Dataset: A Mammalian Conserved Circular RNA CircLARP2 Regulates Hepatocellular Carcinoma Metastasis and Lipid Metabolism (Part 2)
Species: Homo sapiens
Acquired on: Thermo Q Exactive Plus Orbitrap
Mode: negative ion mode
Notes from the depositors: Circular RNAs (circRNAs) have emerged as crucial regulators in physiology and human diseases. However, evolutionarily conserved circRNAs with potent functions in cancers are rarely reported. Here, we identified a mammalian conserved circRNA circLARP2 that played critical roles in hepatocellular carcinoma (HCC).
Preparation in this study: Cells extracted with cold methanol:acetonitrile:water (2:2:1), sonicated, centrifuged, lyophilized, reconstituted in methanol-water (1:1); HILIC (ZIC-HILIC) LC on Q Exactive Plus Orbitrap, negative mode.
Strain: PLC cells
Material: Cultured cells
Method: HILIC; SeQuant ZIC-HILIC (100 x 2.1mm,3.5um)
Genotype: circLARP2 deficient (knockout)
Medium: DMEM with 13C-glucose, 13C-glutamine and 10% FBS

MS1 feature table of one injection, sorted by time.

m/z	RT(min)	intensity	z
309.171	3.55	3.2e5	1
431.220	3.55	5.7e5	1
393.228	3.55	1.6e5	1
218.853	3.56	1.6e5	-
187.134	3.56	5.5e5	1
342.228	3.57	3.3e5	1
224.093	3.58	4.1e5	-
791.554	3.58	1.5e5	1
322.887	3.58	1.7e5	-
118.927	3.59	5.6e5	-
331.249	3.59	3.0e5	1
174.887	3.61	1.9e5	-
298.894	3.62	2.8e5	-
257.856	3.62	2.0e5	-
286.841	3.63	1.6e5	-
741.057	3.63	7.1e5	1
855.034	3.63	4.2e5	1
138.890	3.64	1.7e5	-
476.834	3.64	1.6e5	-
358.260	3.68	2.2e5	-
249.149	3.69	2.2e5	-
459.202	3.69	1.6e5	1
342.228	3.70	4.2e5	1
271.862	3.70	2.0e5	-
118.927	3.71	5.0e5	-
300.124	3.71	5.2e5	1
331.249	3.71	3.1e5	-
566.188	3.72	6.9e5	1
340.859	3.72	3.3e5	-
384.267	3.72	2.9e5	1
594.220	3.72	4.2e5	1
342.855	3.72	2.7e5	-
270.862	3.74	8.6e5	-
118.927	3.74	4.9e5	-
313.238	3.74	4.3e5	1
308.223	3.76	1.5e5	-
286.239	3.76	5.1e5	1
257.095	3.77	7.7e5	1
360.275	3.78	8.0e5	-
387.286	3.78	1.8e5	-
361.279	3.79	1.6e5	-
334.091	3.79	2.3e5	-
356.073	3.80	2.2e5	-
288.085	3.80	2.2e5	-
118.927	3.81	5.3e5	-
327.196	3.81	3.7e5	1
358.260	3.81	2.0e5	-
251.165	3.81	2.4e5	-
268.868	3.81	1.7e5	-
354.828	3.83	2.6e5	-
342.228	3.84	3.0e5	1
257.049	3.85	3.3e5	-
134.865	3.86	1.7e5	-
337.119	3.86	3.0e5	1
312.989	3.88	1.8e5	-
313.078	3.89	1.8e5	-
379.210	3.89	1.5e5	-
309.207	3.89	1.9e5	-
114.934	3.90	9.0e5	-
350.246	3.90	3.3e5	1
445.213	3.91	1.5e5	-
339.100	3.92	1.9e5	-
444.223	3.92	1.6e5	-
367.150	3.93	3.2e5	1
345.168	3.93	1.7e5	-
413.156	3.93	1.6e5	-
425.111	3.93	1.7e5	-
345.109	3.93	1.5e5	-
323.223	3.94	3.7e5	-
239.067	3.95	8.9e5	1
515.370	3.95	1.7e5	-
497.348	3.96	5.1e5	1
342.228	3.97	1.8e5	-
213.069	3.97	3.2e5	-
346.862	3.98	3.8e5	-
348.858	3.98	1.7e5	-
260.902	3.98	1.7e5	-
374.893	3.98	1.6e5	-
118.927	4.00	5.0e5	-
247.170	4.02	6.6e5	1
515.370	4.02	1.9e5	1
136.894	4.03	4.5e5	-
509.336	4.03	4.3e5	1
118.927	4.04	4.6e5	-
114.934	4.04	8.5e5	-
789.546	4.04	1.8e5	-
529.386	4.09	2.6e5	1
118.927	4.09	4.6e5	-
388.155	4.09	1.9e5	-
309.207	4.10	3.2e5	-
413.119	4.10	2.0e5	-
235.228	4.10	1.8e5	-
456.333	4.10	1.5e5	-
345.132	4.11	7.7e5	1
118.927	4.13	4.4e5	-
298.239	4.15	2.3e5	-
118.927	4.16	4.4e5	-
315.254	4.17	9.1e5	1
313.238	4.17	7.8e5	1
529.386	4.17	3.3e5	1
